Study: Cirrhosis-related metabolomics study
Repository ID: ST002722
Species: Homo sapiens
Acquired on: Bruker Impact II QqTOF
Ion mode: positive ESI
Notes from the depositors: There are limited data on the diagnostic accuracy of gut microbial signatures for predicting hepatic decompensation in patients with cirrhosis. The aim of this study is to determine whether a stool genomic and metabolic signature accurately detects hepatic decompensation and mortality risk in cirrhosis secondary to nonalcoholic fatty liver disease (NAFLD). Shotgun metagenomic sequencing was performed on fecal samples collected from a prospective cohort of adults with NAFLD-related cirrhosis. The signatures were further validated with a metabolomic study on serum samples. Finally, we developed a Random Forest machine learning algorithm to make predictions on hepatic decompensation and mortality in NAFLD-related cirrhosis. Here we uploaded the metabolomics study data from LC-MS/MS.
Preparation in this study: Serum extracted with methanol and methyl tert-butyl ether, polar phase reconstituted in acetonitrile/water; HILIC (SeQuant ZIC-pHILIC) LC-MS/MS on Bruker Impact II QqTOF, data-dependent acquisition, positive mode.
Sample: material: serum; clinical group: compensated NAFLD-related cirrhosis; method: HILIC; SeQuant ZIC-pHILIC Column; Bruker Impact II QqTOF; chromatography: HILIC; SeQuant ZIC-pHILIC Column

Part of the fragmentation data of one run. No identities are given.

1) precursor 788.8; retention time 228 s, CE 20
87.0/144
87.1/115
89.1/515
90.1/78
101.1/131
101.1/159
103.1/331
115.1/173
117.1/128
129.1/112
131.1/73
133.1/485
145.1/114
147.1/339
159.1/104
161.1/101
177.1/166
191.1/208
205.1/131
235.2/92
333.2/999
334.2/188
786.4/97
789.0/94

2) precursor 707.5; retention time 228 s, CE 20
73.0/98
73.1/98
87.0/123
87.1/105
89.1/999
99.1/107
101.1/146
101.1/126
103.1/450
115.1/96
117.1/97
133.1/489
145.1/154
147.1/333
161.1/142
177.1/186
191.1/213
205.2/157
235.2/98
333.2/94
704.5/92
707.5/134

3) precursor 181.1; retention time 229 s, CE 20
110.1/118
124.1/331
138.1/428
163.1/110
181.1/999

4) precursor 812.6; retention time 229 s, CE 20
73.0/119
87.0/171
87.1/210
89.1/999
101.1/117
101.1/156
103.1/679
115.1/153
117.1/179
129.1/171
131.1/123
133.1/659
145.1/141
147.1/474
177.1/254
191.1/279
205.1/144
235.2/133
333.2/405
583.3/377
584.3/202
812.4/154
812.6/127

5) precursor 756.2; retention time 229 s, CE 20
73.0/182
73.1/113
85.1/107
87.0/193
87.1/230
89.1/999
101.1/250
101.1/154
103.1/528
115.1/135
117.1/223
129.1/147
131.1/203
133.1/919
143.1/148
145.1/137
147.1/490
159.1/178
161.1/137
177.1/417
184.1/165
191.1/286
205.2/141
235.2/116
249.2/141
333.2/154
753.5/105
753.9/140
754.1/124
754.3/116
754.5/123
756.5/137

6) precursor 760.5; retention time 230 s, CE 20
87.0/115
89.1/999
90.1/97
99.1/112
101.1/154
101.1/135
103.1/589
115.1/135
117.1/119
129.1/122
133.1/633
145.1/131
147.1/408
159.1/161
161.1/149
177.1/256
184.1/125
191.1/247
205.2/124
333.2/117
758.6/276
760.1/124
760.5/135
760.6/90

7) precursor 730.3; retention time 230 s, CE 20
73.0/125
73.1/122
85.1/124
87.0/149
87.1/169
89.1/999
101.1/196
101.1/194
103.1/719
117.1/118
129.1/158
131.1/119
133.1/975
145.1/173
147.1/481
159.1/124
161.1/150
177.1/245
191.1/327
205.1/161
235.2/121
333.2/101
727.7/158
728.5/104
728.7/109
730.3/107
730.5/110
730.5/120

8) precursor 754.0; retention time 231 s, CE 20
73.0/109
87.0/142
87.1/142
89.1/999
101.1/191
101.1/226
103.1/540
115.1/128
117.1/126
131.1/125
133.1/705
145.1/245
147.1/445
159.1/129
161.1/113
177.1/248
191.1/405
205.1/161
333.2/126
751.5/111
753.9/100
754.1/132

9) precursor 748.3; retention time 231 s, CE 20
73.0/106
73.1/121
85.1/125
87.0/186
87.1/271
89.1/999
101.1/175
101.1/153
103.1/612
115.1/103
117.1/170
129.1/169
131.1/124
133.1/830
145.1/153
147.1/480
159.1/269
161.1/103
177.1/325
191.1/305
205.2/134
235.2/172
249.2/123
315.1/232
333.2/272
745.5/151
748.1/119
748.5/157

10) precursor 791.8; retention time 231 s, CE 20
73.1/92
87.1/67
89.1/507
101.1/110
101.1/144
103.1/362
115.1/111
117.1/77
117.1/101
129.1/74
131.1/83
133.1/385
145.1/87
147.1/233
159.1/106
161.1/120
177.1/169
191.1/180
205.1/103
333.2/999
334.2/197
583.3/77
789.4/77
791.4/60

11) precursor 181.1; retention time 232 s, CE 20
67.0/82
69.0/93
83.1/100
96.1/126
108.1/124
110.1/138
122.1/77
124.1/176
135.1/55
137.1/63
138.1/440
163.1/73
181.1/999

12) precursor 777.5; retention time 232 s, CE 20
73.1/118
87.0/113
87.1/298
89.1/999
99.1/113
101.1/150
101.1/199
103.1/574
115.1/155
117.1/182
129.1/150
131.1/158
133.1/860
134.1/94
145.1/205
147.1/342
159.1/188
161.1/125
177.1/318
191.1/268
205.1/149
235.2/93
249.2/105
279.2/102
333.2/236
777.6/223
777.8/124

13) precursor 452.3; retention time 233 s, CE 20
81.1/73
83.1/45
95.1/86
99.0/147
109.1/90
121.1/61
123.1/96
135.1/55
155.0/498
173.0/195
245.2/94
263.2/362
264.2/68
337.3/999
338.3/267
339.3/295
340.3/65
414.3/79
417.2/497
418.3/123
419.3/196

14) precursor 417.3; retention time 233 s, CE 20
76.0/999
119.1/721
155.0/945
171.1/521
257.2/568

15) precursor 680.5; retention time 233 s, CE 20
87.0/127
87.1/128
89.1/999
101.1/122
101.1/97
103.1/391
115.1/99
117.1/111
133.1/579
147.1/312
161.1/97
177.1/112
191.1/201
205.1/126
235.2/117
333.2/163
607.4/146
663.5/406
664.5/225

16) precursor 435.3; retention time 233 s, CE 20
95.1/270
99.0/348
119.1/317
155.0/784
229.1/651
263.2/393
337.3/999
338.3/300
339.3/284
399.2/337
416.3/253
417.2/390

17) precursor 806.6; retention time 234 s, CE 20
73.0/157
87.0/120
87.1/326
89.1/999
101.1/230
101.1/212
103.1/489
115.1/161
117.1/268
131.1/171
133.1/804
145.1/174
147.1/584
159.1/139
161.1/137
177.1/330
191.1/279
205.1/182
235.2/129
333.2/121
804.2/121
806.6/451
807.0/151

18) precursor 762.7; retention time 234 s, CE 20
73.1/120
85.1/98
87.0/86
87.1/234
89.1/999
90.1/81
101.1/204
101.1/165
103.1/446
115.1/140
117.1/118
129.1/148
131.1/165
133.1/702
145.1/148
147.1/381
159.1/209
161.1/80
177.1/227
191.1/225
203.2/92
205.2/119
249.2/81
333.2/634
583.3/81
759.7/89
760.1/85
760.3/83
760.5/89
760.6/95
762.6/96
762.7/138
762.9/138

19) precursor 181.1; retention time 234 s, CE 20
67.0/52
69.0/53
83.1/51
96.1/37
108.1/45
110.1/98
113.0/27
122.1/28
124.1/164
125.1/15
135.1/30
137.1/51
138.1/306
139.1/20
142.1/15
163.1/59
181.1/999

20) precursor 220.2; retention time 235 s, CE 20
69.1/769
139.1/999
185.1/984
203.1/849

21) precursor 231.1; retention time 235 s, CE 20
69.1/252
85.0/463
134.1/240
135.1/190
196.1/354
199.1/228
214.2/999
215.2/207

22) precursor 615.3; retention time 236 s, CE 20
89.1/74
133.1/81
155.0/98
181.1/999
182.1/66
263.2/117
299.3/56
315.1/88
337.3/214
339.3/60
341.3/75
417.2/162
419.3/79
615.3/53

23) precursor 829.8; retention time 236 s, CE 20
73.1/159
87.0/255
87.1/288
89.1/999
101.1/166
101.1/191
103.1/586
115.1/192
117.1/177
117.1/231
131.1/164
133.1/753
145.1/188
147.1/515
159.1/241
177.1/344
191.1/309
235.2/156
249.2/162
333.2/135
827.6/171
829.6/193

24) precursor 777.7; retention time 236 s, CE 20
73.0/120
73.1/116
87.0/141
87.1/204
89.1/999
101.1/257
101.1/222
103.1/649
115.1/198
117.1/143
129.1/158
131.1/130
133.1/712
145.1/138
147.1/487
159.1/163
161.1/201
177.1/301
189.2/114
191.1/410
205.1/215
235.2/110
333.2/252
777.3/162
777.6/210
777.8/153

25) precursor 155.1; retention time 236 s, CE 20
67.0/125
70.1/183
82.1/364
100.1/352
109.1/999
128.1/667

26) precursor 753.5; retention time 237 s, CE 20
73.0/90
73.1/124
87.0/185
87.1/162
89.1/999
99.1/93
101.1/159
101.1/165
103.1/551
115.1/202
117.1/164
129.1/147
131.1/149
133.1/789
143.1/113
145.1/163
147.1/460
159.1/168
161.1/95
177.1/306
191.1/213
205.1/86
235.2/122
249.2/90
333.2/145
751.1/110
751.3/101
751.5/109
753.2/92
753.5/112

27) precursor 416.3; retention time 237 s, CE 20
76.0/658
81.1/403
109.1/377
119.1/643
155.0/856
323.3/345
341.3/396
416.3/999

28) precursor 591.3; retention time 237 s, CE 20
155.0/79
181.1/999
182.1/62
313.3/144
393.2/262

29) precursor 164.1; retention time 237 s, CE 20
100.1/999
101.1/61
108.1/49

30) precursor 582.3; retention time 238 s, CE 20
155.0/78
253.1/90
295.1/300
296.1/57
297.1/221
299.1/53
341.3/59
522.2/82
523.2/54
537.3/93
538.3/61
582.3/999

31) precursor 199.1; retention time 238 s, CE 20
69.1/546
70.1/999
124.1/478
153.1/648
181.1/521

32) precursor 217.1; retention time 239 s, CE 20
93.1/559
203.1/999

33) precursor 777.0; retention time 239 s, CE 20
73.0/96
73.1/108
85.1/114
87.0/141
87.1/171
89.1/999
101.1/163
101.1/156
103.1/589
115.1/164
117.1/183
129.1/88
131.1/125
133.1/526
145.1/195
147.1/373
159.1/147
161.1/155
177.1/172
191.1/258
205.1/133
235.2/103
333.2/107
774.4/104
774.5/151
774.8/94
777.2/135

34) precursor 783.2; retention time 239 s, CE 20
73.1/109
87.0/103
87.1/188
89.1/999
101.1/170
101.1/194
103.1/559
115.1/105
117.1/174
129.1/129
131.1/114
133.1/778
145.1/142
147.1/423
159.1/130
161.1/146
177.1/227
184.1/504
191.1/280
205.2/151
333.2/406
334.2/97
341.3/281
583.3/150
601.3/114
780.4/120
780.6/150
781.5/124
783.0/150
783.2/129
783.4/124

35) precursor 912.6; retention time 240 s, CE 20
87.1/423
89.1/999
103.1/726
115.1/353
133.1/697
145.1/511
147.1/670
159.1/379
177.1/302
583.3/720
909.6/308

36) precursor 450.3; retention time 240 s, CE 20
81.1/83
95.1/97
99.0/176
109.1/50
121.1/72
155.0/348
163.2/55
173.0/157
181.1/70
245.2/111
263.2/313
264.2/51
337.3/999
338.3/153
339.3/57
339.3/136
414.3/403
415.3/113
417.2/459
418.2/101
419.3/60
432.3/108
448.3/47

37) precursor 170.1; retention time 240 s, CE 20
67.1/999
93.1/924
107.1/820
153.1/837

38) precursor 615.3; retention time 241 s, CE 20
181.1/999
182.1/72
337.3/71
417.2/83
419.3/41

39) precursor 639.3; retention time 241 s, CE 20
89.1/151
103.1/72
133.1/76
177.1/46
181.1/999
182.1/55
287.2/57
361.3/139
441.3/52
459.3/56
603.3/52

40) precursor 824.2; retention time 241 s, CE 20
85.1/111
87.0/144
87.1/173
89.1/999
101.1/210
101.1/246
103.1/482
115.1/177
117.1/198
129.1/172
131.1/168
133.1/692
143.1/109
145.1/173
147.1/474
159.1/203
161.1/132
177.1/270
191.1/280
205.1/154
333.1/120
583.3/121
821.6/178
822.6/208
824.0/111
824.2/164
824.4/170
824.6/193
